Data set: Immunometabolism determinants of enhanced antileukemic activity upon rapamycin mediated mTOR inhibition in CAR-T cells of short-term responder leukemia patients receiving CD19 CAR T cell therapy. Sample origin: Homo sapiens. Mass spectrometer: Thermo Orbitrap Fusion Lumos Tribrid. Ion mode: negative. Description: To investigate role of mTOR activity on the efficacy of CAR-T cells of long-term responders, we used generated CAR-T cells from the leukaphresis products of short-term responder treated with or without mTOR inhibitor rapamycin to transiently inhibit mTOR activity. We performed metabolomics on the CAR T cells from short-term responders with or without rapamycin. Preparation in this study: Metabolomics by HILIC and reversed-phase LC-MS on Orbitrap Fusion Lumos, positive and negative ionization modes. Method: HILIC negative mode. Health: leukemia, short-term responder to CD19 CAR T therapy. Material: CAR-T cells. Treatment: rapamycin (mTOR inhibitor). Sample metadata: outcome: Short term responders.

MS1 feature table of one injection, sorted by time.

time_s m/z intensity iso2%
761 195.0363 8.0e4 -
761 346.8430 6.1e4 -
761 540.0547 4.3e4 -
762 114.0277 2.9e5 -
762 158.9392 4.3e4 -
762 72.9931 1.2e5 -
762 191.0359 5.4e4 -
762 306.9608 4.7e4 -
762 243.8636 4.3e4 -
762 352.8904 4.0e4 -
763 336.8876 5.1e5 -
763 154.9752 4.3e5 -
763 532.8417 1.5e5 -
763 330.8705 1.3e5 -
763 456.8466 9.2e4 -
763 318.8769 8.7e4 -
763 274.1046 8.1e4 -
763 252.9522 7.2e4 -
763 450.8300 6.9e4 -
763 554.8236 5.0e4 -
763 238.9107 4.3e4 -
765 87.0088 2.9e5 -
765 113.0214 2.0e5 -
765 302.5339 6.7e4 -
765 131.0350 6.4e4 -
765 276.8953 6.1e4 -
766 218.0307 4.0e4 -
767 467.0355 1.2e5 -
767 131.0827 2.9e5 -
767 133.0143 2.5e5 -
767 198.9833 2.0e5 -
768 271.0814 2.0e5 -
768 289.0332 1.3e5 -
768 391.0406 1.0e5 -
768 255.1076 8.7e4 -
768 265.9289 8.5e4 -
768 489.0174 7.2e4 -
768 369.0586 6.0e4 -
768 445.0535 1.8e5 -
768 252.9244 9.8e4 -
768 175.9466 5.3e4 -
768 304.0788 5.2e4 -
769 293.0635 1.8e5 -
769 234.9138 1.1e5 -
769 96.9757 1.1e5 -
769 246.9502 7.0e4 -
769 112.9374 5.5e4 -
769 586.9948 5.0e4 -
769 613.1409 4.7e4 -
769 116.9286 2.2e5 -
769 119.0171 1.8e5 -
769 85.0044 1.5e5 -
769 98.9559 9.7e4 -
769 204.0149 5.7e4 -
769 237.0915 4.9e4 -
770 356.9997 2.7e5 -
770 115.0401 2.0e5 -
770 88.9881 1.7e5 -
770 378.9816 1.1e5 -
770 131.0350 6.7e4 -
770 320.0625 3.3e5 -
770 196.9760 3.1e5 6
770 302.0520 2.0e5 -
770 337.0826 7.4e4 -
770 240.0515 4.4e4 -
771 145.0983 2.8e5 -
771 399.0830 4.4e4 -
772 131.0826 2.7e5 -
772 97.9594 1.3e5 -
773 356.9900 1.2e5 -
773 418.0302 6.2e4 -
773 275.0886 4.4e4 -
773 293.0538 4.1e4 -
773 174.9375 3.6e5 -
774 216.9095 3.5e5 -
774 101.0244 1.8e5 -
774 196.9232 1.7e5 -
774 121.0295 1.7e5 -
774 254.9040 1.3e5 -
774 336.8779 9.4e4 -
774 288.9872 9.0e4 -
774 196.9324 7.2e4 -
774 336.8683 4.6e4 -
774 178.9633 4.2e4 -
774 565.0488 4.4e5 5
774 216.9190 4.0e5 -
774 79.9574 1.6e5 -
774 314.8960 1.2e5 -
774 265.9195 8.7e4 -
775 238.9009 8.1e4 -
775 155.0018 4.6e5 -
776 131.0350 6.3e4 -
777 114.0276 2.5e5 -
777 354.0616 1.4e5 -
778 115.0401 2.1e5 -
778 113.0214 1.9e5 -
778 121.0296 1.8e5 -
778 236.9028 7.1e4 -
779 254.9134 3.1e5 -
779 94.9808 1.3e5 -
779 127.0013 1.2e5 -
780 434.8644 1.0e5 -
780 265.9290 7.2e4 -
780 336.8876 3.4e5 -
780 338.0666 2.1e5 -
780 191.0280 1.7e5 -
780 195.0532 6.2e4 -
781 115.0401 2.3e5 -
781 318.8769 7.6e4 -
781 450.8297 7.0e4 -
781 176.9431 5.6e4 -
781 175.9466 4.5e4 -
781 294.9936 4.1e4 -
781 85.0044 2.2e5 -
781 113.0214 1.8e5 -
781 140.0119 8.0e4 -
783 178.9728 4.4e5 -
783 456.8464 7.9e4 -
783 238.9106 5.0e4 -
783 198.9833 1.9e5 -
783 246.9502 6.1e4 -
783 274.9045 6.1e4 -
784 121.0296 1.9e5 -
785 114.0276 2.5e5 -
785 98.9720 2.2e5 -
785 112.0151 5.6e4 -
786 239.0167 3.3e5 -
786 115.0401 2.1e5 -
786 96.9758 1.5e5 -
786 131.0350 8.0e4 -
787 234.9138 1.3e5 -
788 88.9881 1.9e5 -
789 298.9317 1.1e5 -
789 98.9720 2.2e5 -
789 252.9244 1.4e5 -
789 237.0915 6.0e4 -
789 299.9580 5.5e4 -
790 87.0088 2.7e5 -
790 121.0296 2.0e5 -
790 98.9739 5.6e4 -
791 129.0194 1.2e5 -
791 131.0350 7.8e4 -
792 101.0245 2.1e5 -
792 425.0811 1.7e5 -
792 202.9456 4.8e4 -
792 154.0623 9.8e4 -
793 231.9786 1.4e5 -
793 72.9931 1.3e5 -
794 121.0296 2.0e5 -
795 119.0170 1.8e5 -
796 179.0382 1.0e5 -
796 131.0350 8.5e4 -
797 260.9758 8.6e4 -
797 115.0401 2.3e5 -
798 242.0800 1.9e5 -
798 113.0214 1.5e5 -
798 129.0194 1.1e5 -
798 280.0357 8.1e4 -
798 96.9760 1.7e5 -
798 168.0432 1.5e5 -
801 132.8679 2.7e5 -
801 145.0143 4.0e4 -
802 156.9976 8.9e4 -
802 236.9483 7.2e4 -
802 368.8248 4.9e4 -
803 129.0558 1.6e5 -
803 103.0037 1.2e5 -
803 127.0013 1.2e5 -
804 96.9726 5.9e4 -
804 263.9400 4.4e4 -
804 129.0557 1.6e5 -
806 96.9729 5.6e4 -
806 129.0194 9.6e4 -
806 191.0116 6.0e4 -
807 132.8679 2.6e5 -
807 171.0663 2.1e5 -
807 96.9760 1.4e5 -
807 131.0350 1.0e5 -
807 175.0613 4.8e4 -
807 352.8514 4.1e4 -
808 101.0244 2.3e5 -
808 94.9807 1.5e5 -
808 165.0194 6.5e4 -
808 129.0557 1.7e5 -
809 298.9192 4.2e4 -
810 101.0244 2.4e5 -
810 121.0295 2.2e5 -
810 236.9923 1.0e5 19
810 127.0765 5.0e4 -
811 260.9632 1.1e5 -
811 283.0286 8.7e4 -
811 166.9838 4.2e4 -
812 287.9943 4.3e5 -
812 72.9931 1.4e5 -
812 196.9943 8.9e4 -
812 178.9602 7.6e4 -
812 173.9575 6.9e4 -
812 184.0102 6.6e4 -
812 273.9787 4.9e4 -
812 359.0150 4.8e4 -
